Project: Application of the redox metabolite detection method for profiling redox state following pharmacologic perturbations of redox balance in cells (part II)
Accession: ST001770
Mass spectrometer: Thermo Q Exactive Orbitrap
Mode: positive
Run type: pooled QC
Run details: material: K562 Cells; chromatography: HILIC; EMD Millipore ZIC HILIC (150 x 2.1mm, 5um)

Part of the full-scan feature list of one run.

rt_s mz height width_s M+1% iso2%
100 716.520 1.3e6 13 56 -
100 878.595 1.2e6 9 74 41
100 820.586 1.2e6 9 55 -
100 794.535 1.2e6 9 58 -
100 822.570 1.1e6 11 70 -
100 773.515 1.1e6 11 - -
100 818.604 1.0e6 11 47 -
100 536.164 1.0e6 11 69 -
100 754.534 9.6e5 13 47 -
100 764.520 9.2e5 11 55 -
100 684.200 9.1e5 11 - -
100 742.572 8.6e5 17 - -
100 804.551 8.4e5 11 60 -
100 790.535 7.6e5 9 - -
100 447.346 7.5e5 9 - -
100 617.714 7.5e5 9 - -
100 848.620 7.3e5 11 - -
100 790.568 7.2e5 15 62 -
100 862.629 7.1e5 11 50 -
100 787.497 7.0e5 9 - -
100 685.201 6.9e5 11 - -
100 860.613 6.7e5 11 57 -
100 740.519 6.2e5 15 - -
100 838.524 6.1e5 9 - -
100 429.335 5.9e5 11 - -
100 778.536 5.7e5 9 - -
100 686.198 5.3e5 11 - -
100 632.223 5.1e5 6 - -
100 786.672 5.0e5 11 - -
100 574.434 4.9e5 9 - -
102 760.582 1.9e8 17 46 12
102 786.598 7.6e7 15 48 25
102 732.551 7.5e7 15 43 18
102 758.567 4.1e7 15 50 -
102 706.536 2.0e7 17 39 10
102 746.603 1.3e7 17 45 11
102 784.582 1.2e7 13 53 -
102 808.582 1.0e7 15 50 -
102 744.587 7.2e6 17 42 -
102 718.571 7.1e6 17 48 -
102 84.508 6.3e6 15 - -
102 746.566 6.1e6 15 44 15
102 704.521 5.7e6 15 41 -
102 730.536 5.6e6 13 43 -
102 780.551 4.4e6 13 46 -
102 814.629 4.4e6 17 55 22
102 678.504 3.9e6 13 42 -
102 772.581 3.5e6 15 44 -
102 756.551 2.9e6 13 38 -
102 772.618 2.8e6 15 40 26
102 794.602 2.6e6 13 47 -
102 768.586 2.5e6 15 42 -
102 81.394 2.4e6 13 - -
102 792.588 2.4e6 15 58 -
102 774.596 2.3e6 17 53 -
102 87.399 2.2e6 17 - -
102 692.556 2.2e6 17 39 13
102 81.393 2.1e6 13 - -
102 87.398 2.0e6 15 - -
102 770.601 1.9e6 15 46 -
102 716.556 1.9e6 17 42 -
102 690.540 1.9e6 15 36 -
102 776.578 1.5e6 11 - -
102 184.073 1.3e6 17 - -
102 84.285 1.2e6 15 - -
102 84.283 1.0e6 13 - -
102 81.506 1.0e6 15 - -
102 87.511 1.0e6 17 - -
102 87.509 9.3e5 15 - -
102 81.504 8.1e5 15 - -
102 800.612 7.5e5 17 52 -
102 820.620 7.4e5 13 53 -
102 856.580 7.3e5 13 46 -
102 743.575 7.0e5 13 - -
102 830.566 6.9e5 13 - -
102 761.656 6.6e5 13 - -
102 78.503 6.5e5 13 - -
102 690.504 6.4e5 15 - -
102 443.315 6.2e5 9 - -
102 692.520 5.7e5 9 - -
102 840.643 5.2e5 13 - -
102 84.732 5.1e5 15 - -
102 689.557 5.1e5 15 - -
102 842.657 5.0e5 17 - -
102 78.502 4.9e5 13 - -
102 664.526 4.9e5 15 - -
104 703.572 1.4e7 19 45 11
104 393.285 1.2e7 13 24 -
104 449.347 1.2e7 13 27 -
104 421.316 4.3e6 13 24 -
104 376.258 4.1e6 13 26 -
104 701.556 3.8e6 17 40 -
104 84.619 1.8e6 13 - -
104 338.341 1.2e6 24 - -
104 675.541 9.3e5 17 - -
104 811.663 8.7e5 19 56 -
104 729.589 5.8e5 13 - -
104 785.648 5.3e5 21 - -
107 442.036 5.7e6 11 18 -
107 731.603 5.5e5 26 - -
109 470.067 1.8e6 11 24 -
109 428.021 1.5e6 11 - -
109 813.681 9.1e5 28 - -
109 304.174 6.4e5 11 - -
109 488.299 4.8e5 15 32 -
111 74.096 4.0e7 11 - -
111 524.370 2.4e6 15 29 6
111 84.620 1.6e6 13 - -
111 836.613 8.0e5 13 - -
113 522.354 1.9e6 17 27 -
115 496.339 3.9e6 19 31 5
115 228.195 6.6e5 21 - -
115 288.289 6.6e5 21 - -
117 113.059 6.9e5 11 - -
119 335.105 1.4e8 11 17 4
119 160.042 8.6e7 11 7 5
119 176.070 3.4e7 11 11 -
119 408.194 1.8e7 11 22 3
119 380.137 1.5e6 11 - -
119 307.110 1.4e6 11 20 -
119 91.054 9.9e5 9 - -
119 189.069 8.9e5 11 - -
119 149.059 5.6e5 11 - -
119 142.032 5.1e5 9 - -
121 380.163 2.3e8 11 20 4
121 74.096 3.7e7 11 - -
121 357.087 7.3e6 11 17 -
121 352.131 3.3e6 11 19 -
121 691.184 2.2e6 9 - -
121 373.061 2.1e6 11 19 -
121 161.042 6.9e5 11 - -
124 343.294 1.3e6 15 20 -
124 244.190 5.9e5 11 - -
124 432.279 5.4e5 9 - -
126 309.126 8.2e6 11 16 4
126 388.253 7.4e5 9 - -
128 74.096 3.7e7 9 - -
128 344.227 8.6e5 11 - -
132 74.096 3.6e7 19 - -
132 124.087 6.3e6 19 7 -
132 300.201 9.3e5 9 - -
132 283.174 5.3e5 9 - -
134 573.236 4.3e6 9 30 -
134 528.179 3.1e6 9 28 -
134 239.148 2.6e6 9 - -
134 353.115 1.1e6 7 - -
134 352.131 1.0e6 9 - -
134 192.159 8.7e5 9 - -
134 284.206 6.2e5 9 - -
134 256.175 5.9e5 9 - -
134 180.102 5.9e5 9 - -
141 195.122 3.4e6 15 9 -
141 240.180 6.9e5 11 - -
145 74.096 2.8e7 9 - -
150 74.096 3.0e7 15 - -
150 160.075 5.8e5 13 - -
154 74.096 2.4e7 9 - -
158 74.096 2.7e7 9 - -
158 194.081 1.4e6 15 10 -
160 151.096 2.8e6 13 7 -
160 168.123 6.3e5 13 - -
160 72.044 5.1e5 6 - -
165 74.096 3.0e7 11 - -
165 298.096 1.6e7 15 10 5
165 131.064 1.5e6 6 - -
165 136.061 5.3e5 17 - -
165 130.086 4.9e5 13 - -
167 175.108 7.1e5 15 - -
169 175.119 2.9e8 13 6 -
169 130.061 6.1e7 13 - -
169 248.207 8.8e6 17 10 -
169 176.116 3.8e6 13 5 -
169 197.101 2.1e6 15 7 -
169 131.058 7.3e5 11 - -
169 349.230 5.9e5 9 - -
169 332.330 5.6e5 91 - -
171 74.096 3.2e7 9 - -
171 220.176 8.9e5 13 - -
173 79.021 6.6e7 6 - -
178 79.021 2.8e8 9 0 6
178 123.055 8.2e6 6 - -
178 157.035 6.8e6 6 5 13
180 80.020 2.5e6 13 - -
180 79.039 5.6e5 9 - -
180 197.015 5.6e5 9 - -
180 79.026 4.9e5 11 - -
182 79.021 3.1e8 9 2 5
182 74.096 2.8e7 6 - -
182 123.055 1.9e7 6 6 -
182 130.159 2.4e6 61 9 -
182 268.960 7.4e5 39 - -
184 246.169 2.3e7 15 14 1
184 167.092 1.4e6 13 8 -
184 144.982 1.3e6 17 5 43
184 234.076 8.7e5 67 - -
189 79.021 5.1e7 9 - -
189 74.096 2.3e7 11 - -
189 146.165 1.6e6 74 - -
191 355.063 8.7e6 15 20 4
191 130.159 2.4e6 54 - -
191 97.076 2.2e6 11 6 -
197 74.096 2.4e7 15 - -
197 477.949 1.6e6 35 17 -
202 74.096 2.1e7 13 - -
204 79.021 1.0e7 24 - -
206 472.915 5.8e5 21 17 11
208 185.092 7.5e5 19 8 -
210 353.116 5.2e6 24 19 4
210 377.144 5.4e5 21 20 -
212 74.096 1.7e7 11 - -
212 309.126 5.0e5 21 17 -
215 232.154 7.7e6 17 12 -
217 152.070 3.0e6 13 9 -
217 171.084 2.7e6 13 5 -
217 900.857 8.8e5 19 34 33
219 445.977 7.8e7 23 17 12
219 474.008 3.7e7 21 19 12
219 878.875 3.5e6 19 34 31
219 410.940 8.2e5 23 19 -
219 873.920 6.4e5 17 37 35
219 532.014 5.8e5 23 26 -
219 468.902 5.5e5 23 17 -
219 118.122 5.1e5 13 - -
223 466.906 2.7e6 23 16 -
223 662.020 5.1e5 26 - -
225 168.065 1.6e6 13 9 -
225 150.055 6.3e5 13 - -
227 450.932 1.0e7 23 16 12
227 846.902 1.7e6 11 36 30
227 836.912 4.9e5 11 42 -
229 74.096 1.3e7 15 - -
234 335.105 2.8e7 28 18 4
234 419.963 3.5e6 60 - -
244 74.096 9.6e6 8 - -
253 442.036 1.2e7 28 18 10
253 414.028 2.3e6 25 - -
253 417.996 7.6e5 19 - -
253 413.959 6.7e5 21 - -
255 414.034 3.1e6 28 15 -
255 336.022 1.1e6 36 - -
257 414.005 4.8e8 28 17 8
257 809.976 7.9e6 19 40 24
257 378.968 4.3e6 28 17 10
257 103.500 5.0e5 28 - -
259 413.976 3.8e6 28 - -
259 136.062 2.3e6 17 - -
259 414.050 7.2e5 28 - -
261 413.967 1.2e6 28 - -
261 396.979 7.1e5 21 - -
263 290.123 5.1e5 19 - -
266 220.117 1.3e8 13 10 1
266 202.107 3.3e6 13 9 -
266 184.096 1.2e6 13 10 -
266 221.115 5.2e5 13 - -
266 511.138 5.0e5 17 - -
268 218.138 6.3e6 17 12 5
268 309.126 5.4e6 17 15 4
268 117.085 1.6e6 6 - -
268 337.030 7.7e5 21 - -
268 242.099 5.9e5 11 - -
270 353.115 5.3e7 21 17 4
270 418.960 2.1e7 28 - -
270 198.087 9.1e6 15 8 -
270 245.095 5.2e6 13 10 4
270 687.213 2.1e6 19 33 11
270 160.042 1.0e6 21 - -
270 227.084 5.6e5 15 - -
272 814.931 8.6e6 62 35 22
272 434.934 2.5e6 38 15 16
272 420.955 1.7e6 23 - -
272 398.976 7.6e5 15 20 20
272 75.100 5.9e5 151 - -
274 114.066 3.1e7 13 4 1
274 117.085 7.1e6 11 4 -
276 241.154 6.7e5 21 18 -
278 74.096 1.1e7 21 - -
278 79.021 1.1e6 45 - -
280 166.086 6.2e7 11 10 -
280 562.057 9.1e5 15 29 -
280 158.117 5.9e5 17 - -
283 120.081 3.8e7 17 8 -
283 176.113 3.6e6 15 - -
283 129.104 1.7e6 13 - -
283 836.913 1.5e6 28 - -
283 172.106 1.4e6 15 - -
283 171.076 1.2e6 17 - -
283 103.054 8.9e5 13 8 -
283 149.059 7.6e5 17 - -
283 126.101 7.1e5 15 - -
289 837.916 5.9e5 26 - -
289 146.081 5.1e5 17 - -
291 74.096 9.5e6 11 - -
291 171.112 2.3e6 34 - -
291 130.159 1.8e6 54 - -
291 630.048 8.1e5 36 26 17
291 294.154 7.2e5 24 15 -
291 114.091 4.9e5 327 - -
298 171.113 2.4e6 17 - -
300 74.096 9.3e6 13 - -
304 141.066 1.1e6 19 8 -
308 118.086 1.6e6 45 - -
308 284.196 1.2e6 93 15 -
308 112.050 7.8e5 15 - -
313 132.102 9.1e6 6 - -
313 142.062 6.0e5 15 - -
315 74.096 7.8e6 9 - -
319 74.096 9.0e6 30 - -
319 171.113 2.6e6 24 15 -
319 209.092 7.5e5 15 13 -
321 86.096 1.4e7 13 6 -
321 139.119 1.2e6 15 - -
324 440.942 6.9e5 46 19 9
324 176.065 5.4e5 17 - -
326 133.105 2.8e6 17 - -
334 204.123 3.7e7 15 9 1
341 162.076 1.5e6 20 7 -
343 86.096 9.9e6 9 7 -
343 118.086 6.5e6 7 - -
347 132.102 3.9e7 11 6 -
347 86.096 1.4e7 11 5 -
347 139.119 8.8e5 15 - -
347 176.065 8.4e5 17 - -
347 250.050 8.4e5 24 7 8
350 127.061 1.6e6 15 5 -
352 130.159 2.4e6 37 10 -
352 118.082 5.9e5 11 - -
354 118.086 7.4e7 15 0 -
354 74.096 6.7e6 13 - -
354 119.089 4.3e6 13 2 -
354 687.213 5.6e5 22 45 11
360 335.105 2.5e6 30 19 4
360 219.097 2.1e6 11 10 -
363 74.096 6.6e6 6 - -
363 155.054 4.6e6 9 - -
363 241.079 1.7e6 9 8 -
365 150.058 4.4e7 11 5 5
365 130.050 3.1e7 11 5 -
365 133.032 8.6e6 11 5 4
365 156.072 2.2e6 11 - -
365 104.053 2.1e6 9 4 -
365 259.092 1.7e6 6 - -
365 141.066 9.5e5 11 - -
365 388.986 9.1e5 9 - -
365 138.048 9.0e5 11 - -
365 776.965 4.9e5 11 - -
367 188.070 1.4e7 13 11 1
367 205.097 1.3e7 13 12 -
367 367.004 2.7e6 11 15 9
367 171.113 2.5e6 185 - -
367 216.134 8.3e5 13 - -
367 199.107 6.7e5 13 - -
367 653.103 5.6e5 17 31 18
367 410.968 5.2e5 15 18 -
369 227.079 1.2e6 17 9 -
369 243.052 5.2e5 17 - -
376 74.096 7.2e6 22 - -
376 146.165 4.7e6 65 - -
376 339.263 9.5e5 63 - -
376 189.087 5.4e5 11 - -
378 282.119 1.1e6 20 12 -
389 139.050 1.4e6 15 6 -
391 204.134 9.4e5 20 9 -
391 205.118 5.4e5 13 7 -
393 228.097 5.4e5 15 11 -
400 227.086 2.0e6 15 5 -
400 148.097 5.3e5 15 - -
400 157.061 5.2e5 13 - -
406 74.096 6.0e6 26 - -
408 146.165 5.0e6 31 - -
415 118.086 1.6e7 13 6 -
415 72.081 2.8e6 13 5 -
415 124.100 4.9e5 13 - -
417 74.096 5.3e6 11 - -
426 156.102 5.0e5 15 - -
433 130.159 1.9e6 153 - -
433 116.075 1.8e6 13 - -
433 116.066 1.7e6 9 - -
433 116.064 8.8e5 9 - -
433 154.026 5.7e5 15 - -
433 203.139 5.5e5 13 - -
435 116.070 2.8e8 13 0 1
435 117.074 1.8e7 13 2 -
435 70.065 5.3e6 13 7 -
435 122.084 4.1e6 13 - -
435 138.052 3.5e6 13 6 -
435 160.034 1.8e6 13 5 -
435 327.157 8.4e5 15 14 -
435 368.166 7.9e5 9 - -
435 152.047 7.6e5 237 - -
435 297.079 6.8e5 11 - -
437 116.074 1.3e6 13 - -
437 241.154 7.1e5 15 16 -
439 234.076 4.5e6 24 8 -
439 350.976 5.5e5 13 - -
441 250.050 3.6e6 24 7 -
443 170.092 6.6e6 17 8 -
443 204.063 1.2e6 13 8 -
446 182.081 2.3e7 15 9 -
446 165.054 5.9e6 13 10 -
446 136.076 4.0e6 17 12 -
